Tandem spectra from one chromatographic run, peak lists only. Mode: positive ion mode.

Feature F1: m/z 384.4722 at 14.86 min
366.1613 / 1000
216.0183 / 417
367.1662 / 276
244.0560 / 146
258.0799 / 140
296.0960 / 91
300.0850 / 67
217.0343 / 63
272.0971 / 59
230.0677 / 58
245.0385 / 34
270.0410 / 31
282.0458 / 22
259.1420 / 20

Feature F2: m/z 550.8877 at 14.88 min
535.3325 / 1000
298.3239 / 979
299.3342 / 223
283.0688 / 177
533.2847 / 119
532.4457 / 106
504.8996 / 104
505.3527 / 102
341.0767 / 90
534.3018 / 86
447.3942 / 80
455.2417 / 75
531.2955 / 71
505.0885 / 67
534.4814 / 65
514.2710 / 63
239.1154 / 58
384.1945 / 54
437.3383 / 52
488.2718 / 48
517.3964 / 48
325.1154 / 47
379.8873 / 46
484.1781 / 46
303.0728 / 45
221.0538 / 45
462.0218 / 44
237.0556 / 44

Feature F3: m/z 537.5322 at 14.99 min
255.1198 / 1000
256.0957 / 154
497.1270 / 106
197.0775 / 104
213.0391 / 98
519.3203 / 47
521.3486 / 35
518.3506 / 34
511.0108 / 33
491.3707 / 30
352.2130 / 28
492.2961 / 28
478.4031 / 25
479.3296 / 25
493.4527 / 25
239.1638 / 24
215.0416 / 24
440.9921 / 23
280.2769 / 21
518.5904 / 20

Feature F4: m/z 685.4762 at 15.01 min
668.3183 / 1000
669.2831 / 378
210.0814 / 194
640.3217 / 106
683.4421 / 106
211.1283 / 96
651.4131 / 75
515.2714 / 56
228.1024 / 51
429.2499 / 48
556.2059 / 44
513.2694 / 42
405.2068 / 41
456.2145 / 37
615.4857 / 37
682.3188 / 32
667.6243 / 28
229.1304 / 26
212.1152 / 24
641.2905 / 22

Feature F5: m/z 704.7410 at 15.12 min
350.1316 / 1000
577.2167 / 956
477.2360 / 346
578.2261 / 319
351.1329 / 226
232.0861 / 173
368.1870 / 148
478.2758 / 52
579.2212 / 43
250.1297 / 39
352.1766 / 38
210.0810 / 33
233.1367 / 33
590.3577 / 24

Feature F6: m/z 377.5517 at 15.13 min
171.1151 / 1000
159.1217 / 951
157.0704 / 822
253.0927 / 461
197.0992 / 443
183.0785 / 266
251.1361 / 255
129.0368 / 217
160.1118 / 214
185.0088 / 170
199.1194 / 152
293.1641 / 146
198.1056 / 133
209.1194 / 110
161.0332 / 107
172.0838 / 103
211.0925 / 98
131.1212 / 79
252.0827 / 78
237.0252 / 75
121.0440 / 69
212.0888 / 66
142.1169 / 58
195.0279 / 50
239.1969 / 49
238.0982 / 48
173.1211 / 47
135.9909 / 47

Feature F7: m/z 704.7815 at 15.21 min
577.2527 / 1000
350.1841 / 963
477.2275 / 238
578.2394 / 236
351.1534 / 166
232.0950 / 139
368.1513 / 123
478.2103 / 50
579.2460 / 39
250.0992 / 34
233.1021 / 30
352.1926 / 27
210.0752 / 22
495.2728 / 21

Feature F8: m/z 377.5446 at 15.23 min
293.1717 / 1000
251.1401 / 598
253.1564 / 231
294.1494 / 201
283.2334 / 168
307.2110 / 167
297.2136 / 156
197.1386 / 135
249.1331 / 134
183.1001 / 129
157.1067 / 113
252.1305 / 106
223.1329 / 94
171.1270 / 93
269.1574 / 93
279.1496 / 93
227.1626 / 91
225.1374 / 88
195.1360 / 85
237.1033 / 81
199.1519 / 77
211.1190 / 74
185.0597 / 72
159.1376 / 68
209.0904 / 67
311.2295 / 65
335.2097 / 59
250.1746 / 57

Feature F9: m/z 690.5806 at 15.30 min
350.1415 / 1000
563.2180 / 821
577.2321 / 463
336.1474 / 458
463.2127 / 241
351.1129 / 206
564.1926 / 181
578.2623 / 153
232.0984 / 136
477.1945 / 131
368.1195 / 55
337.1037 / 49
218.1121 / 47
464.2113 / 47
352.1489 / 43
354.1073 / 43
491.1981 / 39
478.2847 / 36
250.0761 / 35
668.4614 / 29
210.1134 / 28
369.1923 / 26
565.2482 / 26
515.4016 / 26
516.3925 / 23
683.3785 / 22
576.2898 / 22

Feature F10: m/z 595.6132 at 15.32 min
313.1604 / 1000
255.0448 / 256
271.1203 / 162
314.1201 / 121
213.0290 / 68
549.2989 / 37
540.5530 / 26
578.4125 / 24
585.1165 / 23
576.3077 / 21
577.3870 / 21

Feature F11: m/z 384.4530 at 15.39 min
366.1358 / 1000
216.0382 / 468
367.1238 / 191
244.0516 / 145
258.0866 / 139
230.0167 / 73
296.1280 / 57
300.0778 / 54
217.0364 / 53
272.0874 / 45
282.0319 / 44
245.0601 / 28
270.0685 / 27
368.1620 / 20

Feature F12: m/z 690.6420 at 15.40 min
350.1696 / 1000
563.2406 / 926
577.2538 / 554
336.1528 / 475
463.2474 / 293
564.2268 / 266
351.1710 / 190
232.1148 / 150
477.2168 / 146
516.3279 / 131
337.1675 / 116
578.2151 / 101
368.1837 / 85
250.1205 / 59
464.1872 / 58
218.0726 / 52
352.1257 / 39
354.0984 / 39
481.2163 / 33
688.3366 / 32
579.2516 / 31
515.2915 / 31
210.0770 / 30
565.2111 / 27
369.2395 / 25
478.2260 / 24
491.1987 / 24
235.9854 / 23

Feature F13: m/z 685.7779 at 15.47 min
515.3122 / 1000
668.2972 / 532
405.2082 / 249
669.2701 / 225
210.1368 / 138
667.9711 / 83
641.3942 / 74
493.3427 / 72
640.2925 / 59
384.1256 / 52
228.1234 / 46
681.4094 / 43
683.2838 / 43
211.1230 / 41
383.1718 / 36
212.1488 / 34
642.2111 / 30
229.1229 / 29
649.1469 / 27
279.2406 / 25
670.3342 / 24
284.8970 / 24
439.3343 / 23
643.5219 / 22
656.4534 / 22
287.0218 / 20

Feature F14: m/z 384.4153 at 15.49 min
366.1645 / 1000
216.0146 / 392
367.1505 / 200
244.0387 / 123
258.0908 / 85
300.0699 / 60
230.0571 / 53
245.0976 / 49
296.0970 / 47
282.1035 / 44
272.0923 / 40
217.0256 / 37
270.0671 / 28
368.1704 / 28
259.0688 / 25

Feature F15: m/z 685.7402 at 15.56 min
668.2933 / 1000
669.2573 / 345
210.1529 / 297
640.2833 / 284
515.2369 / 244
683.3017 / 126
607.2725 / 56
603.6160 / 48
682.3275 / 46
556.4902 / 45
397.1468 / 45
229.0580 / 44
228.1398 / 43
621.3364 / 43
631.3658 / 42
629.2878 / 42
639.1495 / 40
617.4063 / 38
429.1608 / 37
467.3001 / 37
513.3030 / 35
599.1766 / 35
666.9761 / 30
555.2653 / 29
641.3359 / 27
648.2803 / 27
616.3798 / 27
556.1978 / 27

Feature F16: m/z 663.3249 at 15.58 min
551.2599 / 1000
607.2900 / 944
495.2439 / 337
552.2273 / 295
608.2643 / 275
496.2090 / 165
489.3846 / 67
549.3053 / 38
405.2067 / 25

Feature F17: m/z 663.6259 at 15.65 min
607.3019 / 1000
551.2838 / 867
552.2431 / 350
495.2520 / 270
608.2909 / 255
496.2022 / 153
549.2242 / 116
336.1826 / 88
489.3456 / 62
521.3644 / 47
553.2526 / 39
449.2086 / 38
550.3250 / 29
405.1913 / 27
337.2084 / 26
535.2278 / 24
645.3889 / 20

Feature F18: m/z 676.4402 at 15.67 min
563.2244 / 1000
336.1167 / 860
350.1722 / 495
549.2043 / 449
463.1900 / 216
564.2808 / 205
218.0724 / 161
449.2059 / 150
337.0931 / 145
351.1672 / 114
232.1235 / 99
354.1240 / 87
464.2516 / 79
550.3087 / 69
668.2749 / 52
613.4084 / 51
236.0759 / 44
565.1469 / 43
338.1081 / 42
481.2245 / 41
368.1648 / 39
323.2766 / 38
339.2193 / 34
614.3868 / 31
477.2359 / 30
541.3235 / 29
450.1096 / 29
440.3227 / 26

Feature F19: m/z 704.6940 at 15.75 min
577.2716 / 1000
350.1442 / 940
477.2262 / 287
578.2322 / 254
351.1396 / 220
232.1464 / 190
368.1677 / 115
250.1363 / 58
478.2105 / 54
579.2401 / 42
352.1142 / 28
495.2391 / 27
369.1371 / 27
233.1205 / 24
210.1075 / 22

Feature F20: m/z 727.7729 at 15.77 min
682.3240 / 1000
683.3122 / 219
210.1113 / 201
228.1009 / 94
555.2614 / 67
455.2421 / 38
654.3704 / 37
211.0576 / 32
641.1552 / 30
556.3029 / 30
684.2849 / 24

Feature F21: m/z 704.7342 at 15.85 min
350.1454 / 1000
577.2393 / 949
578.2591 / 254
351.1570 / 218
477.1996 / 188
232.1139 / 158
368.1714 / 135
478.2417 / 68
352.2057 / 60
250.1653 / 43
579.2543 / 35
369.1772 / 33
210.1425 / 32
233.0396 / 31

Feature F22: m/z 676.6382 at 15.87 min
563.2219 / 1000
336.1536 / 967
350.1520 / 468
549.1866 / 408
463.2317 / 331
564.2146 / 210
449.1936 / 208
337.1446 / 200
351.1812 / 120
550.2478 / 118
218.0207 / 105
354.1693 / 89
491.1885 / 55
632.2426 / 46
631.3931 / 38
657.2824 / 37
464.2253 / 37
232.1053 / 36
368.1870 / 34
519.2677 / 30
237.0745 / 30
236.0068 / 28
450.1135 / 28
323.1897 / 27
668.3290 / 26
467.2001 / 26
577.3323 / 25
393.2445 / 25

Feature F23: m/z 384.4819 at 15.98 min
366.1516 / 1000
216.0287 / 453
367.1587 / 286
258.0482 / 135
244.0541 / 126
296.0221 / 75
217.0183 / 72
230.0412 / 66
300.0918 / 53
272.1456 / 47
245.0321 / 42
270.1260 / 32
282.0602 / 23

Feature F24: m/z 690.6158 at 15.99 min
350.1266 / 1000
563.2109 / 891
577.2388 / 489
336.1237 / 385
463.2177 / 297
351.1379 / 211
564.1859 / 196
477.2090 / 190
232.1044 / 165
578.2520 / 130
368.1524 / 115
250.0608 / 83
354.1639 / 73
337.1161 / 64
464.1585 / 58
218.0748 / 50
565.1656 / 34
579.3225 / 33
495.1805 / 29
369.1381 / 26
673.2926 / 26
352.1179 / 25
481.1809 / 21

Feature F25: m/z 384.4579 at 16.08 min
366.1482 / 1000
216.0355 / 443
367.1499 / 219
244.0826 / 153
258.0529 / 145
217.0706 / 71
230.0574 / 60
300.0232 / 56
296.0811 / 53
272.0946 / 51
282.0720 / 33

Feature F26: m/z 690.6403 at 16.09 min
350.1464 / 1000
563.2539 / 992
336.1154 / 489
577.2233 / 406
463.1884 / 289
564.2241 / 226
351.1389 / 198
232.1029 / 171
477.2357 / 117
368.1716 / 108
578.2568 / 107
337.0930 / 65
354.1063 / 63
218.1075 / 53
464.2428 / 50
250.1343 / 40
579.1919 / 32
211.2659 / 27
352.1706 / 26
210.1412 / 26
236.0234 / 25
478.2528 / 24
565.2261 / 22

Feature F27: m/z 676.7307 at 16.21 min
563.2260 / 1000
336.1126 / 671
549.2304 / 478
350.1487 / 474
564.2174 / 206
463.2369 / 165
337.2110 / 157
351.1293 / 117
218.0518 / 114
449.1901 / 93
354.1161 / 83
550.2042 / 80
368.1458 / 69
577.2416 / 66
668.2288 / 62
232.0737 / 59
196.0293 / 51
631.2854 / 49
565.2494 / 40
450.1544 / 36
464.2245 / 35
338.0953 / 33
477.2079 / 30
264.0481 / 26
632.3153 / 26
233.0753 / 25
236.1217 / 25
657.4120 / 25

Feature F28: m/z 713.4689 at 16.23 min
668.2970 / 1000
669.2845 / 309
210.0785 / 132
228.1052 / 55
211.0811 / 47
433.2494 / 33
441.2008 / 31
429.2242 / 30
196.1110 / 28
541.3041 / 25
555.1589 / 21
667.7322 / 21

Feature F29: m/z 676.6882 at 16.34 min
563.2228 / 1000
336.1212 / 729
549.2238 / 470
350.1304 / 461
463.2300 / 270
564.2235 / 247
337.1492 / 166
449.1843 / 159
232.1008 / 85
354.1411 / 71
550.2614 / 68
218.0764 / 67
351.1484 / 56
464.0972 / 51
481.2403 / 47
368.1180 / 39
551.1650 / 36
250.0868 / 34
668.3923 / 34
236.0355 / 28
451.1977 / 28
477.2065 / 27
233.0739 / 24
338.1853 / 23
339.0892 / 22
450.1922 / 21
631.2596 / 21

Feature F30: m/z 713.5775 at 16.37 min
668.3032 / 1000
669.3132 / 224
210.1213 / 208
228.1400 / 92
541.2006 / 52
214.1183 / 32
640.1865 / 25
196.0974 / 24
441.2256 / 23
211.1348 / 21

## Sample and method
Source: Fungi
Acquired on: amaZon X
Study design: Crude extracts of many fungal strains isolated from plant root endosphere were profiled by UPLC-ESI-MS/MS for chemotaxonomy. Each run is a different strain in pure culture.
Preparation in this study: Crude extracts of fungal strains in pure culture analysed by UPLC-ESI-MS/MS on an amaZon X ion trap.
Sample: method: UPLC-ESI-MS/MS, amaZon X; material: crude extract of pure fungal culture; setting: root endosphere isolate
Title: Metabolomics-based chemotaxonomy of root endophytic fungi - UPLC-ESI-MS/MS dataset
